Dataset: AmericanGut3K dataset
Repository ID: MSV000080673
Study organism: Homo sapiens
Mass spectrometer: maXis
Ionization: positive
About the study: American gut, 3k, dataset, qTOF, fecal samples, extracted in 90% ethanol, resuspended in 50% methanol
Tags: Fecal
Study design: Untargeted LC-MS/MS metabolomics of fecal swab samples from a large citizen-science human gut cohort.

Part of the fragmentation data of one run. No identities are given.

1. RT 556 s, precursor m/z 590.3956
85.0998 <9>
117.0893 <10>
146.1104 <10>
166.9718 <9>
175.1312 <30>
186.1222 <24>
203.1223 <11>
206.1420 <9>
233.1674 <9>
244.1805 <11>
247.8303 <10>
251.0900 <8>
267.1801 <9>
287.1909 <11>
291.2081 <9>
302.7092 <11>
310.3122 <21>
327.3418 <12>
331.2352 <12>
389.0273 <9>
429.2861 <9>
487.3480 <9>
558.9316 <8>
576.3426 <9>
582.0829 <10>
583.4052 <9>
587.5123 <11>
587.5455 <11>
588.4131 <18>
590.3980 <100>

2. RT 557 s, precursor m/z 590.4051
81.0318 <27>
99.0803 <14>
112.0338 <16>
115.0807 <16>
116.0754 <13>
117.0900 <54>
139.0686 <15>
175.1321 <22>
187.1277 <13>
190.9077 <19>
252.1979 <16>
276.0055 <13>
288.9083 <13>
302.7124 <20>
310.3109 <29>
327.3317 <21>
423.2104 <19>
435.3300 <17>
447.3055 <24>
447.4007 <14>
518.9802 <18>
565.4785 <14>
587.4050 <14>
587.5487 <20>
588.3915 <19>
588.5580 <13>
590.3990 <100>

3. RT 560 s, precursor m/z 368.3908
80.9488 <5>
119.0515 <5>
137.0978 <5>
141.0867 <5>
151.1080 <4>
157.0620 <5>
195.1677 <3>
195.2126 <3>
218.1069 <3>
256.2617 <5>
258.0358 <3>
290.2468 <6>
312.3219 <5>
326.3444 <4>
351.2071 <3>
368.3883 <100>

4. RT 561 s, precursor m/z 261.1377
90.9767 <74>
126.0659 <80>
161.0497 <86>
176.0665 <100>
203.8464 <89>
217.1304 <63>
230.1028 <51>
231.0189 <89>
259.0979 <80>
259.1243 <91>

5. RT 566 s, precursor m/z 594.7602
81.0320 <15>
89.0565 <9>
99.0382 <10>
99.0804 <17>
101.0940 <11>
115.0761 <15>
117.0902 <100>
145.0522 <8>
175.1356 <47>
177.1120 <8>
190.8972 <20>
193.0810 <9>
199.1223 <10>
213.9789 <11>
215.1432 <25>
221.1573 <9>
233.1772 <43>
244.1661 <15>
271.1985 <8>
285.0304 <10>
292.2121 <8>
297.0814 <17>
302.8192 <9>
310.3064 <40>
311.2948 <13>
321.2419 <8>
327.3571 <8>
331.2282 <8>
371.2350 <13>
407.2990 <12>
507.8372 <12>
574.3664 <9>
575.3259 <8>
575.5363 <9>
591.3899 <18>
591.4674 <9>

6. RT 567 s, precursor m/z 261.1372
111.0904 <8>
138.1029 <6>
179.0877 <5>
218.2792 <4>
220.1651 <7>
226.8952 <5>
231.0291 <16>
261.1335 <100>

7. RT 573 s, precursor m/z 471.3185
89.0538 <57>
95.0844 <55>
146.9069 <62>
171.0181 <43>
171.1406 <66>
180.1114 <77>
214.0083 <51>
226.1869 <43>
283.1731 <43>
307.1118 <38>
319.8884 <38>
369.1756 <55>
391.3610 <49>
409.1343 <70>
410.2103 <74>
423.2056 <68>
425.3198 <51>
455.0462 <72>
468.3704 <57>
468.8089 <62>
468.9826 <51>
469.1591 <49>
469.1990 <53>
469.2961 <60>
469.3420 <68>
469.3880 <100>

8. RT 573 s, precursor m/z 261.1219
153.0652 <64>
154.0571 <66>
161.0618 <82>
193.0886 <43>
207.1248 <57>
214.1167 <50>
218.0188 <91>
231.0138 <100>
242.8864 <68>
245.0822 <55>

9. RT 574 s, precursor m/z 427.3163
81.0677 <59>
90.9740 <97>
163.9055 <79>
167.0478 <44>
180.0799 <82>
195.1497 <77>
208.9147 <56>
242.2845 <87>
332.1578 <74>
406.3868 <49>
408.3895 <100>
425.2541 <72>

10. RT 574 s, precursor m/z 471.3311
90.9736 <5>
133.0858 <4>
153.0037 <5>
170.0606 <4>
203.0304 <4>
220.1393 <4>
223.1344 <8>
264.8426 <5>
284.8117 <4>
303.9843 <5>
335.2134 <3>
336.7914 <4>
380.3427 <4>
385.9827 <3>
419.2159 <3>
430.9582 <5>
448.9662 <4>
449.1501 <3>
468.3636 <8>
469.2652 <6>
469.3194 <4>
469.4435 <3>
471.3296 <100>

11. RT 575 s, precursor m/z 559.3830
87.0423 <23>
88.0433 <6>
99.0784 <12>
103.0361 <7>
124.0820 <13>
129.0737 <6>
139.1094 <6>
159.9541 <11>
190.8995 <5>
191.0250 <8>
221.1399 <6>
223.0639 <9>
226.1185 <8>
240.9971 <8>
254.9690 <9>
258.1904 <6>
261.1702 <6>
265.2493 <5>
284.2220 <7>
302.0614 <6>
339.6927 <7>
447.1248 <7>
449.2882 <7>
469.3103 <5>
515.3152 <12>
516.3226 <7>
527.2827 <6>
538.2894 <7>
538.5311 <14>
541.4143 <8>
553.4782 <5>
556.3739 <10>
557.3708 <22>
557.4121 <14>
557.5250 <8>
559.3854 <100>

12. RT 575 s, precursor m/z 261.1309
90.9742 <6>
138.1030 <13>
171.0798 <5>
215.1595 <7>
220.1791 <5>
231.0126 <8>
244.1748 <7>
247.0479 <6>
259.1225 <7>
259.1888 <4>
261.1297 <100>

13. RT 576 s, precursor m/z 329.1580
93.0695 <8>
115.0412 <6>
116.9950 <8>
124.0854 <9>
133.0843 <7>
153.1238 <5>
196.8606 <8>
207.1243 <7>
223.1198 <7>
251.0030 <8>
265.1161 <4>
283.1503 <5>
284.1601 <14>
293.0961 <7>
316.1576 <7>
327.2101 <12>
329.1569 <100>

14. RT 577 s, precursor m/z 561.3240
81.0667 <5>
98.9845 <5>
110.9411 <5>
133.0870 <5>
190.8969 <15>
193.9744 <5>
206.1344 <6>
208.9117 <9>
232.1342 <5>
247.1549 <4>
259.0985 <6>
264.8518 <4>
282.2736 <12>
291.2083 <5>
299.3029 <5>
311.3221 <6>
337.2372 <3>
348.1362 <5>
387.2573 <8>
392.2104 <4>
397.1459 <6>
399.2672 <6>
401.2229 <4>
402.7697 <5>
427.0898 <10>
458.3574 <11>
507.3233 <5>
515.3212 <20>
517.3452 <7>
517.3909 <5>
529.3548 <5>
544.0844 <5>
545.5259 <3>
559.3774 <88>
559.5072 <23>
561.3232 <100>

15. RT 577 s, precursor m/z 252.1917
80.9464 <12>
121.0992 <13>
127.1118 <7>
137.1297 <5>
143.1286 <9>
165.0654 <5>
182.1363 <7>
189.1656 <9>
192.1345 <7>
210.1497 <14>
212.1473 <5>
212.2301 <6>
217.1601 <5>
222.1561 <7>
234.1843 <41>
235.1704 <8>
250.1821 <8>
252.1948 <100>

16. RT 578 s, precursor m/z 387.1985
80.0521 <3>
80.9467 <6>
145.0584 <3>
153.0658 <3>
190.8969 <2>
205.0127 <3>
220.9341 <4>
223.0283 <4>
253.7777 <2>
284.1536 <3>
288.0490 <3>
301.1417 <3>
310.3011 <4>
317.0031 <4>
338.3407 <2>
339.3109 <2>
339.3393 <3>
341.1948 <7>
352.2881 <4>
354.1984 <2>
356.9861 <3>
367.2652 <4>
371.2509 <4>
384.9713 <3>
385.0192 <3>
385.2616 <31>
385.3407 <3>
387.2008 <100>

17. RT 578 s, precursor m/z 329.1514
80.9454 <31>
83.0856 <41>
98.9839 <38>
186.2197 <52>
207.1194 <50>
216.9548 <47>
247.8295 <28>
262.8955 <66>
267.1347 <41>
283.1505 <100>
310.3082 <28>
327.2281 <25>
327.2504 <39>
327.2957 <80>

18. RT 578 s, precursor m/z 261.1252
153.0206 <45>
164.0667 <100>
193.1606 <55>
215.1636 <59>
216.2633 <50>
219.1353 <66>

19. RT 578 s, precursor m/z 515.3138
88.1096 <28>
118.0903 <31>
171.0092 <38>
179.1765 <34>
185.9535 <23>
190.9036 <100>
208.9014 <31>
218.9245 <38>
251.1712 <34>
263.8310 <26>
268.8434 <53>
274.2545 <44>
283.1717 <26>
289.1491 <32>
290.8203 <74>
306.8407 <27>
308.8444 <52>
309.8354 <30>
329.1925 <28>
353.8540 <23>
373.0140 <29>
389.7637 <47>
390.7595 <64>
399.2210 <41>
408.7890 <37>
459.6873 <29>
467.3558 <29>
469.3236 <33>
477.4005 <32>
478.2992 <31>
489.7905 <40>
512.3438 <30>
512.3769 <30>
512.4451 <27>
513.3560 <37>
513.3879 <61>

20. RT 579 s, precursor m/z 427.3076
95.0822 <57>
97.1006 <61>
123.0417 <85>
138.1258 <63>
156.1340 <91>
163.9743 <78>
177.1674 <63>
200.8785 <50>
242.2841 <57>
243.2935 <61>
342.1762 <41>
367.2164 <37>
383.2337 <48>
386.9822 <48>
410.4087 <39>
425.2195 <100>
425.3761 <48>
425.4529 <39>

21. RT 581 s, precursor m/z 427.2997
90.9740 <10>
93.0665 <4>
101.0036 <6>
117.0851 <3>
139.0745 <4>
169.0413 <4>
188.9100 <5>
237.1137 <5>
307.1393 <4>
353.2275 <5>
379.8228 <3>
381.3014 <3>
394.2428 <7>
408.3759 <3>
409.2835 <3>
425.3475 <4>
427.3033 <100>

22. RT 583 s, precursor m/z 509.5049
87.0440 <4>
89.0598 <4>
99.0764 <3>
127.1494 <6>
133.0856 <7>
143.0867 <3>
167.1788 <3>
185.9425 <4>
186.9339 <3>
222.2244 <4>
223.9827 <4>
233.1814 <3>
253.2631 <6>
254.2498 <86>
255.2552 <12>
268.8408 <6>
271.2722 <26>
272.2909 <4>
281.2927 <8>
282.2790 <64>
283.1793 <7>
283.2818 <17>
299.3056 <9>
311.3028 <3>
326.7806 <3>
327.2052 <3>
327.3401 <4>
339.2438 <3>
343.0967 <3>
344.2264 <3>
374.8260 <3>
467.3567 <3>
488.9735 <3>
500.3712 <3>
507.3350 <11>
509.5070 <100>

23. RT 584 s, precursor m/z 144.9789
117.9611 <5>
121.9648 <100>
131.9583 <13>
144.9811 <16>

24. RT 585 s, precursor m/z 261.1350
144.0730 <100>
161.1079 <74>
206.1155 <68>
212.9005 <100>
259.1204 <81>

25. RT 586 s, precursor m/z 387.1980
80.9467 <3>
82.9448 <5>
148.1139 <4>
184.9802 <4>
201.1871 <7>
221.0327 <3>
227.0920 <5>
229.1281 <5>
249.1050 <5>
257.2416 <3>
270.9908 <3>
275.1085 <4>
283.1546 <4>
299.1502 <3>
317.9802 <4>
341.1938 <21>
342.1939 <5>
343.1989 <4>
368.3794 <3>
385.1697 <5>
385.2544 <27>
387.1972 <100>

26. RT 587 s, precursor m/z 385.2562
138.1365 <9>
139.1157 <19>
142.1181 <12>
145.0546 <11>
245.1263 <14>
259.1327 <9>
311.1194 <8>
334.7908 <9>
337.1650 <14>
338.3504 <24>
341.1935 <53>
349.2282 <16>
351.1684 <17>
351.2097 <14>
361.0200 <13>
361.2559 <12>
366.3170 <9>
367.2607 <9>
371.2282 <14>
381.8648 <13>
383.2793 <100>
383.4179 <17>
385.2580 <81>

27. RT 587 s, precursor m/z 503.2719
107.9653 <55>
130.0580 <60>
134.0147 <68>
164.9246 <64>
168.0673 <100>
174.0057 <62>
188.0652 <40>
190.0482 <74>
191.9049 <87>
193.0454 <60>
228.1559 <53>
234.1035 <45>
287.8204 <38>
289.2242 <47>
300.8910 <49>
306.9598 <49>
339.1596 <36>
349.2278 <57>
394.3784 <92>
449.1956 <64>
457.2737 <34>
457.8975 <64>
458.2462 <87>
481.0098 <49>
484.1294 <77>
501.2655 <92>
501.3048 <74>
501.3357 <81>
501.3809 <53>

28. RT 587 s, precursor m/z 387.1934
91.0501 <12>
140.0680 <14>
184.8705 <11>
199.1690 <11>
218.0788 <16>
237.1099 <12>
246.7804 <8>
263.1475 <8>
297.3363 <7>
302.0380 <11>
310.2393 <10>
318.0135 <8>
327.0247 <10>
339.2131 <14>
341.1676 <8>
341.2058 <15>
343.1884 <8>
358.8700 <10>
383.0340 <7>
385.2609 <100>

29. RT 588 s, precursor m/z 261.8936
135.0049 <53>
155.1484 <95>
178.0861 <66>
189.0907 <58>
219.1293 <100>
235.9138 <61>
237.8910 <66>
253.0941 <58>
260.1301 <42>

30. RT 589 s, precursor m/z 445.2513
111.1143 <13>
127.1105 <10>
139.0782 <10>
148.9333 <10>
163.1491 <11>
184.8916 <13>
203.1017 <14>
245.1071 <10>
247.0897 <14>
251.1348 <15>
263.2778 <12>
275.1779 <10>
314.0912 <13>
331.2155 <9>
349.0353 <10>
399.2438 <26>
401.2452 <15>
409.1343 <20>
443.3219 <100>
